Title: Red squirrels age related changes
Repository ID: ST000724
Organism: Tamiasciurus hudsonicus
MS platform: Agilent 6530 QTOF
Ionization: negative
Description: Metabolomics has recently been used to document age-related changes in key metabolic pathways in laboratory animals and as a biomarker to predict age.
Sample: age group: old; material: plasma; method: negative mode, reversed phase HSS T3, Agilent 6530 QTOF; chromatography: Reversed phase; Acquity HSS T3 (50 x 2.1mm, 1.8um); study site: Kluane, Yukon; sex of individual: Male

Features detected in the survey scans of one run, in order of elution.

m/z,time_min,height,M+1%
401.180,10.91,2.6e3,25
653.209,10.92,2.7e3,33
197.080,10.92,2.4e3,-
209.079,10.93,1.1e4,9
311.962,10.93,2.2e3,18
397.182,10.94,2.1e3,26
223.073,10.94,2.0e3,-
277.065,10.94,1.7e3,-
333.155,10.95,5.4e3,16
232.059,10.97,1.9e3,-
387.201,10.99,2.5e3,23
259.118,10.99,2.0e3,-
385.184,10.99,1.8e3,-
507.223,11.00,3.4e3,32
525.234,11.01,5.8e3,30
197.022,11.01,2.3e3,-
311.899,11.01,2.3e3,-
561.201,11.02,4.6e3,27
309.903,11.02,2.9e3,-
264.091,11.03,9.6e3,12
279.018,11.03,3.4e3,17
321.111,11.03,1.9e3,30
217.047,11.04,8.6e3,12
280.097,11.04,2.8e3,34
215.032,11.04,2.0e3,-
285.037,11.04,1.8e3,-
283.039,11.04,1.8e3,-
195.066,11.04,1.7e3,-
473.238,11.05,3.0e3,-
207.039,11.05,2.8e3,-
511.254,11.05,2.6e3,27
431.175,11.09,2.1e3,22
539.214,11.10,5.3e3,28
541.231,11.10,1.6e3,-
245.139,11.11,4.2e3,18
485.167,11.14,1.1e4,24
207.051,11.14,2.5e3,-
280.087,11.16,1.9e3,-
473.147,11.17,1.7e3,-
683.328,11.19,2.3e3,37
203.128,11.22,3.8e3,-
233.067,11.24,4.7e3,-
427.158,11.24,2.0e3,30
487.256,11.24,4.3e3,31
263.090,11.27,1.8e3,-
715.809,11.28,4.7e3,82
171.102,11.28,3.2e3,-
233.568,11.28,1.7e3,-
527.249,11.31,6.5e3,29
297.102,11.31,1.9e3,-
577.224,11.31,1.8e3,37
415.171,11.32,4.2e3,21
327.109,11.32,3.9e3,20
414.170,11.33,3.3e3,-
401.165,11.33,1.8e3,-
423.202,11.34,8.1e3,23
676.276,11.34,1.7e3,92
665.285,11.35,1.0e4,70
541.230,11.35,5.9e3,29
331.084,11.38,7.9e3,16
373.098,11.39,3.7e3,22
233.568,11.40,1.6e3,-
212.092,11.44,4.0e3,12
415.184,11.47,1.7e3,-
597.253,11.49,2.1e3,32
429.160,11.49,1.7e3,28
497.239,11.50,4.4e3,27
219.846,11.50,1.9e3,-
447.204,11.51,9.7e3,29
703.281,11.51,1.9e3,47
523.218,11.52,8.5e3,-
541.229,11.54,1.0e4,31
485.167,11.54,6.1e3,26
524.221,11.54,2.5e3,-
563.213,11.54,2.0e3,33
177.055,11.55,1.8e3,-
499.253,11.55,1.6e3,28
243.124,11.57,3.1e3,-
207.052,11.58,2.8e3,-
199.097,11.59,7.2e3,12
239.092,11.60,4.1e3,-
261.072,11.60,2.1e3,-
201.113,11.61,3.2e3,19
593.224,11.63,7.1e3,33
591.211,11.63,6.3e3,29
831.803,11.64,3.0e3,14
583.193,11.64,1.8e3,34
851.287,11.65,4.2e3,88
848.278,11.65,2.2e3,95
407.207,11.65,1.9e3,37
403.189,11.65,1.8e3,-
197.807,11.66,1.9e3,-
345.155,11.69,1.2e4,19
595.236,11.70,2.4e3,30
265.851,11.70,1.8e3,-
334.133,11.70,1.6e3,-
243.124,11.71,1.8e3,-
403.183,11.71,1.8e3,-
155.071,11.74,3.8e3,-
427.162,11.74,1.9e3,-
